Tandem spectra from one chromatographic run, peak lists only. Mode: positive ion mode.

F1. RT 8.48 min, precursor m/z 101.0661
Mass | 101.032 | 101.071
Abund | 16 | 100

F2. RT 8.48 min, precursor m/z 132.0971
Mass | 86.096 | 106.010 | 112.017 | 117.964 | 120.026 | 132.098
Abund | 57 | 37 | 35 | 20 | 54 | 100

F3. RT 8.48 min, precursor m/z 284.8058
Mass | 82.935 | 116.980 | 153.060 | 170.027 | 173.075 | 215.883 | 238.881 | 239.897 | 242.167 | 261.900 | 270.149 | 270.945 | 279.908 | 280.902 | 281.260 | 283.121
Abund | 29 | 23 | 8 | 29 | 40 | 27 | 100 | 44 | 5 | 23 | 7 | 42 | 53 | 23 | 13 | 30

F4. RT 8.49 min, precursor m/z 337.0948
Mass | 101.058 | 114.097 | 117.089 | 142.941 | 177.164 | 198.072 | 222.103 | 253.133 | 257.264 | 321.308 | 335.167
Abund | 71 | 96 | 50 | 87 | 77 | 42 | 15 | 69 | 83 | 100 | 50

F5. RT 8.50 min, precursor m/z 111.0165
Mass | 88.006
Abund | 100

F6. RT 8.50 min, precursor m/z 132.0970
Mass | 86.095 | 100.009 | 102.952 | 111.021 | 112.018 | 121.136 | 122.016 | 132.100
Abund | 45 | 22 | 16 | 24 | 63 | 13 | 8 | 100

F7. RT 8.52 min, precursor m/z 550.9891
Mass | 157.831 | 165.065 | 188.907 | 203.143 | 208.908 | 216.048 | 307.785 | 326.845 | 330.970 | 338.949 | 342.932 | 360.855 | 384.834 | 411.362 | 437.109 | 535.463 | 535.515 | 537.014 | 537.505 | 537.990 | 539.618 | 539.695 | 540.342 | 542.163 | 548.389 | 549.254
Abund | 9 | 35 | 31 | 40 | 40 | 56 | 33 | 29 | 36 | 39 | 40 | 21 | 31 | 33 | 32 | 21 | 17 | 100 | 33 | 20 | 13 | 25 | 24 | 5 | 26 | 33

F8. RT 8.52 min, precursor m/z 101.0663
Mass | 101.070
Abund | 100

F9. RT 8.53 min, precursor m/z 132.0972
Mass | 86.097 | 111.020 | 118.023 | 118.967 | 121.024
Abund | 100 | 19 | 25 | 18 | 20

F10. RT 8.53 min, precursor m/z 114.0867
Mass | 97.064
Abund | 100

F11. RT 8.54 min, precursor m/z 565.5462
Mass | 115.071 | 282.278 | 283.282 | 299.310 | 309.323 | 310.316 | 310.352 | 311.070 | 311.317 | 312.311 | 335.268 | 337.178 | 342.769 | 401.853 | 406.728 | 425.724 | 452.743 | 540.747 | 563.344
Abund | 8 | 100 | 34 | 38 | 57 | 89 | 18 | 11 | 45 | 26 | 23 | 18 | 31 | 34 | 35 | 24 | 23 | 24 | 24

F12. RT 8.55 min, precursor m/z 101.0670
Mass | 100.111 | 101.069 | 101.212
Abund | 21 | 100 | 2

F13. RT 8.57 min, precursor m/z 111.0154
Mass | 97.008 | 101.070 | 106.015 | 107.012
Abund | 67 | 23 | 100 | 13

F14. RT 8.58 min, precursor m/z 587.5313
Mass | 217.104 | 235.143 | 284.804 | 320.724 | 326.886 | 366.799 | 413.375 | 440.187 | 446.320 | 487.967 | 527.105 | 545.443 | 585.432
Abund | 48 | 69 | 82 | 18 | 66 | 100 | 66 | 18 | 99 | 42 | 54 | 12 | 39

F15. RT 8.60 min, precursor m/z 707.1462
Mass | 99.040 | 100.935 | 175.132 | 188.983 | 190.900 | 245.075 | 266.998 | 300.063 | 310.058 | 310.837 | 340.162 | 342.865 | 357.069 | 359.055 | 367.233 | 371.113 | 372.095 | 373.076 | 374.720 | 385.232 | 418.972 | 434.330 | 444.357 | 466.383 | 494.705 | 504.808 | 537.772 | 645.429
Abund | 39 | 27 | 52 | 43 | 40 | 37 | 50 | 42 | 26 | 37 | 26 | 28 | 100 | 40 | 52 | 31 | 26 | 26 | 34 | 28 | 36 | 42 | 29 | 44 | 31 | 29 | 37 | 30

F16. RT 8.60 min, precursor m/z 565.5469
Mass | 95.085 | 187.130 | 190.901 | 205.147 | 280.348 | 281.294 | 282.277 | 283.279 | 299.300 | 300.305 | 302.835 | 303.819 | 309.323 | 310.311 | 311.314 | 327.340 | 328.345 | 329.777 | 405.303 | 423.247 | 425.364 | 427.359 | 521.905 | 528.975 | 529.064 | 547.561 | 549.348 | 562.422
Abund | 6 | 6 | 5 | 6 | 2 | 6 | 88 | 35 | 4 | 12 | 9 | 7 | 21 | 100 | 34 | 12 | 3 | 5 | 5 | 7 | 7 | 6 | 4 | 6 | 5 | 5 | 6 | 5

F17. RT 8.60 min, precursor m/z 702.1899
Mass | 135.100 | 149.095 | 268.979 | 301.059 | 327.122 | 341.013 | 355.075 | 359.031 | 360.029 | 371.109 | 372.095 | 419.125 | 429.084 | 431.085 | 445.128 | 447.273 | 520.163 | 520.721 | 537.995 | 539.077 | 540.995 | 565.208 | 583.715 | 585.005 | 635.420 | 680.895 | 699.515 | 699.793
Abund | 39 | 20 | 28 | 30 | 29 | 100 | 82 | 35 | 29 | 36 | 31 | 22 | 27 | 29 | 33 | 29 | 23 | 28 | 37 | 26 | 33 | 36 | 21 | 29 | 20 | 31 | 22 | 36

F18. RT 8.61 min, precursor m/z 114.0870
Mass | 95.945 | 114.090
Abund | 9 | 100

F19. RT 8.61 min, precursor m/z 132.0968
Mass | 84.962 | 86.103 | 109.018 | 109.070 | 116.969 | 132.101
Abund | 10 | 11 | 17 | 7 | 13 | 100

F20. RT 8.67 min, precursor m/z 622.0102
Mass | 186.964 | 195.113 | 204.969 | 206.969 | 221.978 | 243.932 | 245.935 | 246.927 | 249.075 | 329.955 | 373.971 | 391.981 | 411.975 | 414.958 | 432.125 | 433.353 | 436.969 | 442.792 | 457.974 | 459.257 | 462.709 | 475.992 | 540.015 | 543.457 | 554.426 | 579.040 | 589.002 | 602.501
Abund | 95 | 74 | 83 | 51 | 59 | 66 | 48 | 48 | 43 | 76 | 36 | 46 | 61 | 35 | 38 | 50 | 54 | 58 | 50 | 46 | 39 | 35 | 100 | 37 | 41 | 46 | 48 | 71

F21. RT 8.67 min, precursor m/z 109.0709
Mass | 108.208 | 108.238 | 108.254 | 108.370 | 109.073
Abund | 10 | 18 | 13 | 38 | 100

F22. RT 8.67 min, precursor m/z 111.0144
Mass | 82.063 | 106.019 | 109.012
Abund | 76 | 79 | 100

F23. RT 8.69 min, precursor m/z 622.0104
Mass | 80.947 | 172.981 | 226.961 | 268.923 | 269.935 | 285.812 | 286.068 | 286.935 | 292.918 | 294.935 | 308.942 | 312.013 | 312.069 | 312.923 | 329.954 | 331.954 | 333.958 | 351.965 | 391.978 | 438.809 | 477.997 | 540.009 | 558.009 | 595.357 | 604.498 | 618.460 | 620.386 | 620.438
Abund | 46 | 59 | 56 | 46 | 51 | 54 | 33 | 48 | 39 | 53 | 55 | 40 | 31 | 56 | 39 | 75 | 36 | 39 | 43 | 37 | 39 | 100 | 38 | 50 | 41 | 33 | 30 | 39

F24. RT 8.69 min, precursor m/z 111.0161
Mass | 99.835
Abund | 100

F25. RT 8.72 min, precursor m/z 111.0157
Mass | 99.511 | 108.518 | 109.514
Abund | 13 | 78 | 100

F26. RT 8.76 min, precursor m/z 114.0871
Mass | 97.062
Abund | 100

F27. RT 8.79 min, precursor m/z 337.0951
Mass | 98.900 | 147.092 | 162.904 | 183.116 | 190.900 | 258.855 | 282.276 | 300.875 | 335.305
Abund | 13 | 45 | 82 | 57 | 100 | 74 | 51 | 64 | 47

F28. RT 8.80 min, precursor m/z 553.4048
Mass | 109.064 | 115.959 | 215.014 | 215.967 | 236.957 | 249.148 | 271.114 | 281.104 | 281.303 | 282.278 | 291.187 | 296.272 | 325.270 | 341.930 | 371.106 | 445.288 | 460.987 | 469.790 | 537.003 | 537.986 | 538.992 | 545.954 | 550.583 | 550.629 | 551.374 | 551.505 | 551.709 | 551.897
Abund | 86 | 63 | 58 | 71 | 81 | 58 | 54 | 100 | 64 | 44 | 56 | 49 | 61 | 48 | 63 | 87 | 54 | 55 | 88 | 54 | 47 | 61 | 61 | 45 | 100 | 56 | 58 | 87

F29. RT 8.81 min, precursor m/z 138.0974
Mass | 93.041
Abund | 100

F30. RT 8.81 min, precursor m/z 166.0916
Mass | 108.076 | 124.090 | 125.087 | 126.111 | 149.084
Abund | 37 | 75 | 100 | 50 | 62

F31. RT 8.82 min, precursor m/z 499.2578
Mass | 131.058 | 161.094 | 162.903 | 190.901 | 284.818 | 285.812 | 431.887 | 461.328 | 481.285
Abund | 100 | 73 | 67 | 80 | 21 | 75 | 15 | 75 | 35

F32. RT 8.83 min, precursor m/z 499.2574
Mass | 108.934 | 187.098 | 191.904 | 206.900 | 218.122 | 243.851 | 260.941 | 302.832 | 348.965 | 432.714 | 433.358 | 452.722 | 454.781 | 473.992 | 495.493 | 497.270 | 497.383
Abund | 15 | 50 | 32 | 37 | 85 | 60 | 65 | 76 | 17 | 51 | 50 | 54 | 48 | 48 | 42 | 33 | 100

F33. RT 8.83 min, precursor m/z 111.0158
Mass | 97.009
Abund | 100

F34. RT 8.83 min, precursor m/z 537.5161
Mass | 197.080 | 210.888 | 232.995 | 254.249 | 256.941 | 257.266 | 271.275 | 281.291 | 282.278 | 283.284 | 299.309 | 299.347 | 300.314 | 310.306 | 352.793 | 363.167 | 364.995 | 418.331 | 420.917 | 435.752 | 441.233 | 477.273 | 519.535 | 522.124 | 522.713 | 534.418 | 534.461 | 535.407
Abund | 6 | 3 | 5 | 4 | 3 | 4 | 3 | 18 | 100 | 11 | 15 | 5 | 9 | 5 | 3 | 3 | 4 | 3 | 4 | 4 | 5 | 3 | 3 | 4 | 4 | 4 | 3 | 7

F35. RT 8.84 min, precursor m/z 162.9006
Mass | 161.965 | 162.102 | 162.129 | 162.908 | 163.093 | 163.120
Abund | 19 | 100 | 19 | 21 | 16 | 13

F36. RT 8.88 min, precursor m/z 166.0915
Mass | 124.086 | 125.108 | 149.067 | 166.095
Abund | 70 | 17 | 6 | 100

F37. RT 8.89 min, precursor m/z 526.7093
Mass | 103.931 | 179.077 | 190.041 | 190.901 | 194.911 | 197.082 | 206.916 | 208.913 | 222.078 | 233.167 | 321.241 | 347.827 | 388.186 | 408.310 | 409.852 | 412.762 | 497.147 | 509.339
Abund | 6 | 27 | 24 | 100 | 18 | 33 | 24 | 23 | 42 | 14 | 16 | 16 | 19 | 19 | 21 | 7 | 18 | 13

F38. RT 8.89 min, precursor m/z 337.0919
Mass | 121.099 | 252.843 | 289.859 | 300.195 | 303.307 | 317.163 | 335.210
Abund | 87 | 71 | 56 | 100 | 81 | 61 | 67

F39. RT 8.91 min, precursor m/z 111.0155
Mass | 100.013 | 104.643 | 108.519 | 109.513
Abund | 70 | 9 | 79 | 100

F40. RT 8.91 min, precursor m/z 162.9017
Mass | 162.103 | 163.102
Abund | 100 | 17

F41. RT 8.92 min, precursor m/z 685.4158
Mass | 117.090 | 175.111 | 182.869 | 208.915 | 260.244 | 298.783 | 313.941 | 349.258 | 358.808 | 371.175 | 384.270 | 391.252 | 420.327 | 458.756 | 460.752 | 478.746 | 517.327 | 520.271 | 525.311 | 534.352 | 537.531 | 559.507 | 609.391 | 640.791 | 659.414 | 661.728 | 665.460 | 683.513
Abund | 61 | 72 | 34 | 100 | 44 | 68 | 36 | 81 | 99 | 47 | 35 | 57 | 65 | 85 | 60 | 45 | 55 | 51 | 40 | 63 | 38 | 60 | 45 | 39 | 71 | 60 | 63 | 49

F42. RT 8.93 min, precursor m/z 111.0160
Mass | 97.004
Abund | 100

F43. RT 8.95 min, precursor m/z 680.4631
Mass | 99.075 | 117.087 | 251.047 | 270.953 | 307.104 | 327.080 | 343.769 | 346.161 | 353.855 | 383.147 | 384.145 | 399.801 | 409.745 | 439.207 | 456.741 | 464.733 | 495.260 | 496.257 | 551.330 | 552.331 | 552.429 | 592.420 | 607.391 | 608.390 | 663.450 | 664.455 | 665.451 | 665.486
Abund | 19 | 14 | 17 | 11 | 15 | 22 | 9 | 11 | 12 | 30 | 16 | 10 | 17 | 68 | 10 | 10 | 61 | 13 | 57 | 30 | 16 | 14 | 70 | 24 | 100 | 45 | 11 | 10

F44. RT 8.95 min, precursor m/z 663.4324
Mass | 99.079 | 165.931 | 190.899 | 197.126 | 239.166 | 251.048 | 255.121 | 302.714 | 321.859 | 327.076 | 328.081 | 331.845 | 363.169 | 414.315 | 439.209 | 440.212 | 495.257 | 496.254 | 498.277 | 551.330 | 551.627 | 553.334 | 592.805 | 607.388 | 608.391 | 609.388 | 644.937 | 661.186
Abund | 15 | 12 | 25 | 12 | 17 | 8 | 11 | 16 | 12 | 55 | 13 | 14 | 13 | 9 | 44 | 21 | 100 | 26 | 9 | 63 | 18 | 10 | 10 | 35 | 10 | 8 | 8 | 6

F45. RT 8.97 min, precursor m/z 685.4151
Mass | 115.077 | 117.091 | 190.898 | 209.076 | 252.050 | 300.309 | 327.068 | 341.009 | 349.152 | 358.808 | 400.993 | 403.189 | 409.766 | 454.100 | 484.743 | 489.230 | 526.732 | 546.327 | 552.315 | 558.670 | 604.861 | 618.717 | 652.428 | 665.464 | 666.422 | 666.473 | 683.575 | 683.758
Abund | 21 | 24 | 100 | 40 | 19 | 31 | 19 | 33 | 15 | 28 | 41 | 24 | 20 | 35 | 27 | 20 | 16 | 18 | 18 | 30 | 32 | 20 | 21 | 67 | 22 | 23 | 36 | 24

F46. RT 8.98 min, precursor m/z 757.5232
Mass | 100.086 | 117.087 | 125.080 | 154.089 | 171.110 | 210.916 | 255.139 | 285.009 | 291.208 | 391.021 | 421.966 | 454.338 | 462.857 | 475.333 | 488.674 | 495.262 | 503.100 | 504.113 | 521.426 | 542.705 | 551.867 | 589.514 | 622.592 | 625.642 | 687.456 | 713.973 | 742.550 | 755.548
Abund | 52 | 84 | 74 | 90 | 77 | 43 | 71 | 76 | 23 | 58 | 38 | 56 | 15 | 58 | 43 | 100 | 68 | 69 | 63 | 53 | 15 | 46 | 19 | 43 | 80 | 35 | 48 | 61

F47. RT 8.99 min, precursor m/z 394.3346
Mass | 90.977 | 134.101 | 198.143 | 238.945 | 264.119 | 322.248 | 323.251 | 323.372 | 324.760 | 357.939 | 368.197 | 378.733
Abund | 50 | 88 | 100 | 39 | 48 | 42 | 80 | 24 | 20 | 78 | 76 | 72

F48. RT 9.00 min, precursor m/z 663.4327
Mass | 122.074 | 158.096 | 158.964 | 284.813 | 327.075 | 363.180 | 383.142 | 384.140 | 384.779 | 401.214 | 405.350 | 439.206 | 439.268 | 440.206 | 440.228 | 446.198 | 448.079 | 495.271 | 495.349 | 496.267 | 497.273 | 497.414 | 521.045 | 551.328 | 552.316 | 599.877 | 607.403 | 608.393
Abund | 16 | 8 | 12 | 14 | 55 | 16 | 61 | 26 | 11 | 10 | 11 | 72 | 9 | 15 | 13 | 8 | 12 | 100 | 15 | 31 | 11 | 8 | 11 | 64 | 11 | 8 | 59 | 33

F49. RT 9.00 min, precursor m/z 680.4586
Mass | 186.071 | 189.042 | 201.070 | 206.108 | 208.912 | 300.182 | 323.147 | 327.077 | 328.077 | 380.744 | 383.140 | 384.146 | 413.266 | 439.202 | 459.717 | 495.262 | 496.269 | 497.273 | 551.329 | 552.323 | 559.529 | 589.631 | 607.397 | 608.386 | 663.454 | 664.457 | 664.643 | 665.458
Abund | 9 | 8 | 7 | 6 | 8 | 6 | 6 | 25 | 9 | 11 | 25 | 6 | 6 | 35 | 7 | 57 | 17 | 7 | 67 | 15 | 11 | 6 | 35 | 8 | 100 | 71 | 6 | 15

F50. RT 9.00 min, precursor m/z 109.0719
Mass | 93.040
Abund | 100

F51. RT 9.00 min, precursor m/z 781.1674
Mass | 169.034 | 239.900 | 269.007 | 285.816 | 297.021 | 299.079 | 342.762 | 355.070 | 356.076 | 357.071 | 361.020 | 371.091 | 371.139 | 373.099 | 393.321 | 445.124 | 492.332 | 505.743 | 559.545 | 608.410 | 609.387 | 617.653 | 619.345 | 663.451 | 735.974 | 742.223 | 763.587 | 778.498
Abund | 19 | 22 | 19 | 25 | 30 | 32 | 26 | 100 | 21 | 26 | 25 | 35 | 29 | 20 | 27 | 22 | 35 | 19 | 23 | 31 | 26 | 25 | 31 | 35 | 24 | 34 | 26 | 23

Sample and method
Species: Homo sapiens
MS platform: maXis
Study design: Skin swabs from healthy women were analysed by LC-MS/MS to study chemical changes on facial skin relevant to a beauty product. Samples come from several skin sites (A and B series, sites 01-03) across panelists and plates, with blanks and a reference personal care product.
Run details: extract: ethanol-water 1:1; method: C18 reverse phase, ESI positive, maXis; material: facial skin swab; clinical group: healthy
Data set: Shiseido skin samples
Tags: skin, beauty products
